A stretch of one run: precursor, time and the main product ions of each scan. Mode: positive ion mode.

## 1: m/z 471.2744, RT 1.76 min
119.086:14 133.085:6 177.114:7 283.177:65 372.348:4 385.294:17 401.268:7 451.365:26 468.392:100 471.279:8

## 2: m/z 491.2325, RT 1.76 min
165.031:14 183.042:29 229.003:54 283.177:36 385.291:11 435.172:100 451.365:27 468.392:87 489.320:81 491.232:28

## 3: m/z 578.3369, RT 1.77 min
88.114:7 146.983:8 327.292:13 433.274:3 457.151:14 473.265:32 492.345:60 499.202:28 532.341:100 578.341:11

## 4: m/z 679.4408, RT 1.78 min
133.086:4 177.113:4 221.139:1 371.232:2 415.257:29 492.347:2 532.341:4 597.458:3 614.488:100 679.442:41

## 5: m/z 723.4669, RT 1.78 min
177.112:1 371.224:1 415.256:22 492.354:1 532.338:4 597.462:3 612.526:2 614.485:92 679.442:100 723.468:75

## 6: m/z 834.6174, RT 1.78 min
133.085:4 177.111:2 415.256:9 532.336:1 614.486:50 635.389:9 679.439:56 723.466:77 817.587:1 834.618:100

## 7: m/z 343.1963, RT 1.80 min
151.095:59 163.075:6 302.143:11 319.286:32 322.280:14 336.128:9 336.316:20 341.091:10 341.266:100 343.198:53

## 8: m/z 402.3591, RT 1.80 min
133.084:3 177.112:4 195.122:72 251.051:4 283.263:83 341.266:10 343.193:11 363.312:64 380.338:37 402.359:100

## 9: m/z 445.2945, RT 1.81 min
195.123:19 283.264:100 341.267:4 343.194:8 363.312:30 380.338:17 402.266:6 402.293:2 402.358:89 445.295:20

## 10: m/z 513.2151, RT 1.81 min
195.123:4 250.983:7 283.263:37 363.313:13 380.339:7 402.359:35 445.229:7 445.295:17 457.152:100 513.214:45

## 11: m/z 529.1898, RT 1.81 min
250.985:6 283.263:11 363.313:6 402.358:18 445.293:8 457.153:100 473.124:16 513.214:36 513.371:15 529.190:19

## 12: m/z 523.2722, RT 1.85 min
59.063:6 125.000:8 184.074:100 258.111:2 327.290:9 433.271:3 492.345:22 510.359:62 523.276:11

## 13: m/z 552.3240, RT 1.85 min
88.113:2 437.206:2 489.237:11 490.241:10 510.358:4 531.277:4 532.280:6 548.314:61 549.307:100 552.328:7

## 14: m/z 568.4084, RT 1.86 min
104.107:2 184.074:12 489.242:1 490.241:1 492.346:5 510.357:100 548.314:7 549.307:11 552.322:1 568.411:14

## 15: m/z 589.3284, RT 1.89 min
59.063:11 279.162:1 297.242:2 327.203:5 509.412:2 526.428:25 531.280:1 575.311:10 575.414:100 589.328:76

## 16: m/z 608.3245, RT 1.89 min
104.109:3 433.201:2 463.215:3 492.275:6 526.434:8 548.304:8 575.317:3 575.411:37 589.329:59 608.326:100

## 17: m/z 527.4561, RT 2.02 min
89.061:13 133.087:35 134.090:10 177.113:16 184.074:49 327.203:89 328.206:96 492.346:26 510.189:20 510.360:100

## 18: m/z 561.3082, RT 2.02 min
59.063:4 133.086:3 177.112:3 327.203:20 328.206:23 510.192:5 510.411:10 527.176:5 527.437:100 561.312:16

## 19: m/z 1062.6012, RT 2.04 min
184.074:1 473.266:4 492.350:3 510.357:100 532.339:87 553.260:2 554.265:2 620.395:1 1040.625:32 1062.608:34

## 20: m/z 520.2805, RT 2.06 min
171.116:4 283.110:4 313.120:26 321.029:5 369.183:3 377.091:9 433.155:62 447.192:42 503.256:100 520.282:15

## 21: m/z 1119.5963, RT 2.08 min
119.086:2 263.128:3 307.118:3 397.202:9 411.183:5 531.275:80 548.302:7 589.327:100 1078.569:11 1119.594:5

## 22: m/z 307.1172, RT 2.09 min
121.102:3 133.063:8 135.118:11 145.102:2 147.116:5 149.130:8 191.179:100 271.240:5 289.255:27 307.120:3

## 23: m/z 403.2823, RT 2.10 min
119.085:16 133.065:7 135.080:10 135.115:7 157.099:7 191.180:76 263.130:15 289.256:30 397.199:100 403.285:29

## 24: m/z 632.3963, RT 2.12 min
101.108:3 102.129:45 263.128:3 397.202:3 411.184:2 531.275:17 553.259:18 569.232:47 576.326:85 632.393:100

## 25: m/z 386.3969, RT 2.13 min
119.088:5 147.022:9 165.033:6 195.122:20 297.273:5 313.202:7 321.028:15 377.088:36 377.322:6 386.399:100

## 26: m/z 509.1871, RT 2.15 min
147.020:10 165.032:6 223.051:3 241.064:4 321.029:48 377.092:100 433.155:48 489.217:71 506.244:12 509.185:18

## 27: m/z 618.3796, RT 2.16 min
88.114:22 263.130:2 397.203:1 411.180:1 531.276:8 604.364:11 616.414:1 618.378:100

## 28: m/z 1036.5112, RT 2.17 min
119.087:4 397.199:7 459.282:5 531.275:91 547.331:15 548.302:54 618.380:13 672.527:36 760.580:100 1036.515:43

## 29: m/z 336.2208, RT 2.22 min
151.099:3 295.198:5 300.189:2 301.141:100 301.211:55 301.279:2 313.207:22 331.214:13 333.173:5 333.276:3

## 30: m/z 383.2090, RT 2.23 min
119.087:4 151.097:2 301.143:5 301.210:4 313.206:25 331.217:13 333.303:5 350.327:4 355.214:2 355.283:100

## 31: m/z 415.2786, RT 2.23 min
119.086:27 295.195:21 313.206:95 331.216:48 355.217:17 355.283:100 373.231:9 383.200:83 383.331:17 415.284:58

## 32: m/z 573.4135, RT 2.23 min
313.207:100 331.217:53 355.217:14 355.281:57 383.200:43 383.332:11 415.218:15 415.280:63 471.198:7 573.415:77

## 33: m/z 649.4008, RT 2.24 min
355.285:4 415.257:7 553.254:3 573.417:37 589.331:9 589.412:6 591.431:5 628.501:42 633.342:2 633.457:100

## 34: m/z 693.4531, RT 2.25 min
553.259:3 573.417:28 589.327:4 589.399:3 591.433:2 628.498:24 633.456:54 649.423:100 651.435:9 693.457:61

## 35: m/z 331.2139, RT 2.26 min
149.024:100 205.084:27 220.124:38 235.149:42 295.188:12 313.127:12 313.146:14 313.206:47 313.225:11 331.216:67

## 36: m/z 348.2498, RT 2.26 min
149.023:56 205.085:26 220.124:57 235.149:45 237.162:15 313.140:10 313.204:46 331.148:80 331.214:62 348.252:100

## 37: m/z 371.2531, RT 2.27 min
59.063:24 149.022:9 220.124:18 235.147:14 313.151:8 313.205:12 331.146:21 331.214:21 348.249:67 371.256:100

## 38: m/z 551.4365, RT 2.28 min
119.086:2 184.073:16 295.196:1 313.205:7 331.217:4 341.305:1 506.362:9 524.372:100 534.291:6 551.434:11

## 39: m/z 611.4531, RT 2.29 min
133.087:3 177.113:3 295.197:2 313.207:9 331.217:5 371.229:31 551.434:15 567.451:5 584.475:100 611.457:2

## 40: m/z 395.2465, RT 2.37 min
133.065:7 189.127:7 195.124:10 196.127:6 289.271:100 306.201:7 306.241:6 306.300:19 313.208:8 378.327:11

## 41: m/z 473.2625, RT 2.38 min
59.063:36 195.123:2 289.272:11 378.334:4 395.186:3 395.229:10 395.272:3 395.307:10 395.358:3 473.266:100

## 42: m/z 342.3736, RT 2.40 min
72.083:1 149.022:11 292.986:1 300.192:1 301.141:100 301.208:2 317.114:11 317.193:2 325.310:4 342.372:86

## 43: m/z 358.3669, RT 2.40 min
149.023:2 292.988:2 301.141:79 317.115:7 325.304:4 341.099:3 341.299:3 342.100:3 342.372:100 358.366:17

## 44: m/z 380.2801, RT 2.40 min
102.129:25 195.124:4 251.046:4 292.985:5 301.140:65 317.114:8 341.088:8 341.104:5 342.372:100 358.366:33

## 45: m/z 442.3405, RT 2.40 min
251.053:6 301.140:62 317.111:8 341.089:14 342.374:100 358.371:23 380.235:5 380.282:6 380.331:8 425.321:8

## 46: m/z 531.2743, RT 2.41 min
119.086:69 133.065:16 263.129:6 307.117:5 397.200:7 411.182:6 433.274:7 492.345:100 523.273:8 531.275:85

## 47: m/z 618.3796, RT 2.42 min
88.113:21 301.140:59 327.200:25 523.424:11 540.447:100 561.287:11 561.377:62 579.280:12 579.390:4 618.377:33

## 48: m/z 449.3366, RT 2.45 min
59.063:14 149.022:100 167.034:14 251.047:3 256.263:24 279.163:7 366.261:8 391.286:18 391.316:3 449.343:3

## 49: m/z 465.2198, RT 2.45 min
149.022:100 167.033:20 220.128:15 235.148:62 237.165:16 256.266:38 331.146:27 366.260:26 391.291:23 449.322:15

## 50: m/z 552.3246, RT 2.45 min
88.113:3 133.087:7 177.111:8 195.121:2 221.136:1 239.150:4 283.176:69 479.394:22 496.422:100 552.332:8

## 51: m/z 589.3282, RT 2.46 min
59.063:17 219.175:10 220.177:7 531.278:1 567.448:1 583.388:5 584.389:12 584.473:6 587.446:1 589.328:100

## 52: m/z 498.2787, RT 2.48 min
239.148:5 284.180:7 285.183:6 341.304:47 435.372:6 452.394:12 457.349:100 464.317:12 481.406:5 482.326:57

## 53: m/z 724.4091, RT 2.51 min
88.113:16 659.290:1 695.362:29 722.104:1 724.413:100

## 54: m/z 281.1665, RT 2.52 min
145.103:11 149.023:40 150.026:59 151.027:100 157.100:10 199.149:11 207.088:13 213.165:9 269.227:63 281.167:9

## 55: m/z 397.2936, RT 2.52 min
119.086:100 133.065:13 149.023:34 150.026:17 151.028:24 269.228:40 313.145:13 357.299:61 375.313:20 397.289:48

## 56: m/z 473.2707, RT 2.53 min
59.063:4 311.296:84 357.301:5 375.312:3 397.201:5 397.293:6 411.181:10 430.314:4 430.387:100 473.272:4

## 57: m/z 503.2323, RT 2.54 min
311.295:18 357.301:2 397.207:3 397.272:2 411.166:2 430.389:25 435.333:3 473.265:3 473.324:33 501.374:100

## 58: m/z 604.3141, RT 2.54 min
74.099:3 311.295:22 377.094:3 430.391:35 473.269:4 473.323:31 501.376:100 503.293:3 503.381:3 604.317:52

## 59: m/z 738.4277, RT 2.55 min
102.091:2 102.128:14 430.390:2 473.326:2 501.374:7 581.237:3 604.315:7 637.300:11 675.262:100 738.419:50

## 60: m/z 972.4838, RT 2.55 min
525.178:2 581.243:13 582.246:2 637.304:100 638.311:20 654.331:43 655.337:7 675.263:10 738.422:8 972.477:16

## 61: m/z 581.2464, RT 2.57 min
337.026:4 393.086:3 397.205:2 411.180:1 419.185:3 469.118:2 525.179:9 531.276:27 553.258:100 581.243:57

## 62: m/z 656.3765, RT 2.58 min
525.183:2 526.183:4 527.186:7 553.259:7 581.246:9 582.247:10 583.249:35 637.297:3 638.311:4 639.312:100

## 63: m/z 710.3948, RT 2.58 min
74.098:8 526.185:9 527.187:18 581.244:7 582.248:16 583.251:74 637.306:10 639.314:100 682.366:39 710.394:39

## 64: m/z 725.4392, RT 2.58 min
88.113:88 89.116:17 527.189:14 582.247:17 583.250:66 637.310:13 639.312:100 656.333:7 682.365:40 710.395:66

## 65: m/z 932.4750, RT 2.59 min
279.159:3 581.247:9 582.245:1 583.250:6 637.308:100 639.310:10 654.335:69 682.365:4 710.394:7 725.416:77

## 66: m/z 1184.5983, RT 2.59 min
119.086:2 397.202:5 411.182:3 531.276:100 548.303:20 581.240:2 637.308:23 654.336:12 725.417:8 1184.606:60

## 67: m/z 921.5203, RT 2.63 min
161.096:14 175.147:8 193.159:5 219.174:11 267.211:6 285.223:100 583.250:5 583.385:16 637.306:5 921.522:38

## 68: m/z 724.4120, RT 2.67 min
88.113:17 695.361:28 722.106:1 724.411:100

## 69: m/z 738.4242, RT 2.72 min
102.128:13 311.295:29 333.277:2 353.266:4 383.320:2 400.380:38 581.241:3 637.304:9 721.371:3 738.422:100

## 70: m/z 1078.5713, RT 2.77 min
119.085:3 301.141:18 397.202:2 411.186:2 419.186:3 531.276:39 548.300:3 553.257:100 579.297:2 1078.563:7

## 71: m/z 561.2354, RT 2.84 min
272.258:1 298.274:6 311.297:11 341.094:3 358.297:43 358.366:5 427.371:2 444.352:4 444.404:18 561.238:100

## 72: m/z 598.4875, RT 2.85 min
59.063:11 133.086:4 311.297:3 358.295:11 358.367:3 444.398:7 561.237:100 561.382:10 581.463:14 598.487:74

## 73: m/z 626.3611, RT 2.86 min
88.114:18 358.303:2 539.257:2 561.240:18 581.459:9 598.313:39 598.421:1 598.489:33 609.277:1 626.359:100

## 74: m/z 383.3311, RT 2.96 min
149.022:17 279.152:3 301.141:100 312.300:3 371.197:4 371.213:1 371.269:2 371.313:2 371.380:2 383.327:27

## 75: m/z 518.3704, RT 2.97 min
159.064:51 301.141:100 381.301:30 383.336:59 409.245:6 409.295:5 411.309:11 426.293:6 441.326:13 518.367:24

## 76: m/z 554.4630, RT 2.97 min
159.064:52 301.141:100 355.073:19 371.098:34 381.300:59 383.330:52 411.312:20 518.367:42 537.438:19 554.458:86

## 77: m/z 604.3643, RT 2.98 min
74.098:4 301.140:54 371.099:4 381.300:3 531.277:10 537.438:6 554.261:100 554.464:9 576.331:6 579.313:6

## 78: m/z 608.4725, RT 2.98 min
301.139:45 309.283:25 531.270:13 554.260:100 554.460:7 576.344:7 579.294:6 591.443:9 604.343:12 608.466:38

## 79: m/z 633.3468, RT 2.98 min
301.142:38 309.280:50 531.284:7 554.260:100 554.462:10 579.346:6 587.337:7 604.330:11 604.359:10 608.474:54

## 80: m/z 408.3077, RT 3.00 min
149.023:69 195.122:23 236.162:15 250.177:28 266.174:19 284.295:100 317.114:25 391.344:12 406.303:9 408.312:9

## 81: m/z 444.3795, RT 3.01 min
59.063:100 149.024:26 195.123:16 236.161:10 250.178:20 266.172:8 284.295:51 317.113:13 408.309:15 444.384:52

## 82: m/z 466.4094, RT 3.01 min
149.022:18 236.165:20 250.179:27 284.295:64 317.115:14 391.348:15 408.315:18 444.382:100 449.386:39 466.405:30

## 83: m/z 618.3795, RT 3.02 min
88.113:16 444.373:3 493.415:5 510.367:3 510.421:3 569.231:24 569.400:4 589.326:100 603.334:15 618.378:17

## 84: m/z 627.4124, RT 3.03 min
219.172:40 449.370:3 493.412:5 510.352:3 569.229:26 569.398:4 589.327:100 603.334:13 618.376:28 627.413:20

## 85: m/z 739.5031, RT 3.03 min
219.173:62 510.439:8 521.333:5 569.232:25 569.397:4 589.323:92 603.326:13 618.381:25 627.415:16 739.500:100

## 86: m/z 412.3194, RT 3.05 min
59.062:3 89.060:3 107.071:5 275.258:100 377.337:6 381.249:3 381.299:57 395.285:24 395.349:6 412.316:39

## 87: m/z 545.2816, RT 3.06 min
183.042:17 229.004:36 275.260:100 377.344:9 379.110:10 381.299:27 395.286:33 412.316:58 435.171:81 545.285:49

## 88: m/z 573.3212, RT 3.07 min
119.086:16 161.132:56 229.003:30 275.258:25 395.287:15 412.317:27 435.171:100 545.282:68 545.389:41 573.323:94

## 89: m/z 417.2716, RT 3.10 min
235.243:2 253.254:18 271.264:6 283.264:1 327.291:100 345.302:44 362.329:7 399.325:2 417.275:22

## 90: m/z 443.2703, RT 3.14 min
149.023:100 167.035:13 323.226:10 327.220:17 341.237:37 367.280:64 383.251:25 383.324:10 391.285:25 443.268:30

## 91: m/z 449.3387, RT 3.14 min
59.063:44 149.022:31 327.221:50 341.236:76 359.250:25 367.281:100 383.254:35 391.287:25 443.267:64 449.336:32

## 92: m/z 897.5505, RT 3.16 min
327.221:13 367.282:55 443.267:100 553.255:55 653.505:10 711.576:11 727.536:37 757.520:48 787.562:94 897.545:10

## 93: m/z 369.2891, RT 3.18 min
271.263:1 279.160:1 301.142:17 327.074:1 327.089:2 327.289:47 329.298:2 347.279:1 347.302:1 369.289:100

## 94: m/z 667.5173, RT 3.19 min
309.211:3 323.228:2 327.221:11 341.238:7 345.229:4 383.247:4 602.359:35 607.498:10 618.333:75 667.520:100

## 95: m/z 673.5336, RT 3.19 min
327.221:15 329.243:75 341.235:10 345.230:7 367.281:13 602.355:16 607.499:8 618.332:34 667.520:100 673.535:51

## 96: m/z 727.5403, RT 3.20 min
309.211:2 327.221:5 341.237:3 383.250:4 443.269:14 607.498:5 667.519:69 673.539:2 719.563:100 727.544:7

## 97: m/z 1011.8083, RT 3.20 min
327.221:7 341.237:3 345.233:3 383.246:5 443.268:10 607.503:3 667.520:100 719.566:30 727.542:12 1011.816:84

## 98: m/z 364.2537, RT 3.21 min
151.097:5 254.250:5 255.258:12 323.224:9 329.295:50 341.236:65 347.304:37 350.230:6 350.305:100 359.247:25

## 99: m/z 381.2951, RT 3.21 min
255.258:13 323.231:11 327.284:10 329.294:60 341.236:100 347.305:34 350.309:82 359.244:15 364.332:17 381.296:89

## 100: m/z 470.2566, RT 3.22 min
301.143:5 327.292:2 329.293:2 341.239:8 350.306:7 359.245:2 364.255:2 381.299:12 413.267:100 470.256:21

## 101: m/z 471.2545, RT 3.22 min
301.144:3 327.286:3 329.290:2 341.238:4 347.305:3 350.306:4 381.298:8 413.266:61 413.328:2 471.255:100

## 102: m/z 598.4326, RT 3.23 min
163.112:1 219.175:100 220.178:75 413.265:2 471.256:8 523.398:2 525.315:2 540.429:3 545.384:30 581.377:12

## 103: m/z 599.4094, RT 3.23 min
163.112:1 203.144:2 204.145:1 219.175:100 220.178:88 221.180:17 545.384:5 581.380:5 582.386:5 599.407:48

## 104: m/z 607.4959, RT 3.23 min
219.174:93 220.178:97 221.180:37 301.144:13 329.242:8 341.237:22 582.378:9 598.405:44 599.405:100 607.495:22

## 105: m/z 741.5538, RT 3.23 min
219.175:66 220.179:57 221.181:20 301.142:29 329.241:21 341.238:66 598.405:68 599.412:100 607.379:69 607.498:46

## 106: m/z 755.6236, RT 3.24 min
219.173:18 220.179:23 301.140:11 341.239:19 598.408:27 599.392:10 599.413:29 607.383:21 741.546:100 755.633:15

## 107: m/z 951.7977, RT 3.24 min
220.180:17 341.236:20 598.404:29 599.395:15 599.420:39 607.382:23 607.491:30 667.517:34 741.547:100 755.594:26

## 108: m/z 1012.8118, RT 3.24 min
220.178:14 341.237:19 598.413:20 599.402:35 607.394:23 607.497:35 667.518:70 741.538:100 755.536:16 755.626:13

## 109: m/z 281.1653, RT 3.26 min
121.031:4 149.022:70 150.028:84 151.028:100 177.048:3 203.144:11 206.085:3 207.094:13 219.174:27 281.168:13

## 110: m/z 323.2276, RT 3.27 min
149.024:26 150.026:39 151.029:48 203.146:7 207.092:14 219.174:24 281.112:6 281.138:7 281.165:8 284.296:100

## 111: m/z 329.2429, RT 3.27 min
149.024:3 150.026:8 151.032:6 207.091:4 219.172:3 281.165:9 284.296:30 323.185:4 323.226:9 329.243:100

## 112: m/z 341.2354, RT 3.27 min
59.063:4 149.023:3 150.028:3 151.029:3 284.294:13 323.220:4 323.303:3 329.197:4 329.244:100 341.236:34

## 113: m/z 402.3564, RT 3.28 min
174.151:14 269.249:8 284.295:17 329.244:100 341.095:18 341.233:34 359.253:8 367.323:8 385.334:8 402.360:47

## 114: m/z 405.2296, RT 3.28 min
174.151:13 284.294:16 323.229:11 329.245:100 341.096:10 341.238:60 364.252:10 385.318:11 402.362:66 405.231:28

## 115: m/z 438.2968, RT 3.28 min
169.027:60 329.245:100 341.239:93 359.244:30 385.340:22 402.360:77 405.234:42 405.339:29 421.265:43 423.248:20

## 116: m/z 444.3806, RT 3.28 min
59.063:100 169.025:46 284.293:14 329.246:54 341.238:44 402.361:35 405.235:25 421.281:37 438.198:13 444.379:42

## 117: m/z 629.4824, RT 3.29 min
169.027:35 329.243:54 341.238:65 342.244:46 359.249:28 402.361:71 405.235:61 421.275:76 438.205:46 444.379:100

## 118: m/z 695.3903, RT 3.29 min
59.063:6 337.024:1 353.190:5 393.089:2 525.199:4 580.542:1 581.277:13 637.325:100 654.346:13

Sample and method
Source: Mus musculus
Run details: genotype: wild type; material: retinal tissue; time: 1 year old
Title: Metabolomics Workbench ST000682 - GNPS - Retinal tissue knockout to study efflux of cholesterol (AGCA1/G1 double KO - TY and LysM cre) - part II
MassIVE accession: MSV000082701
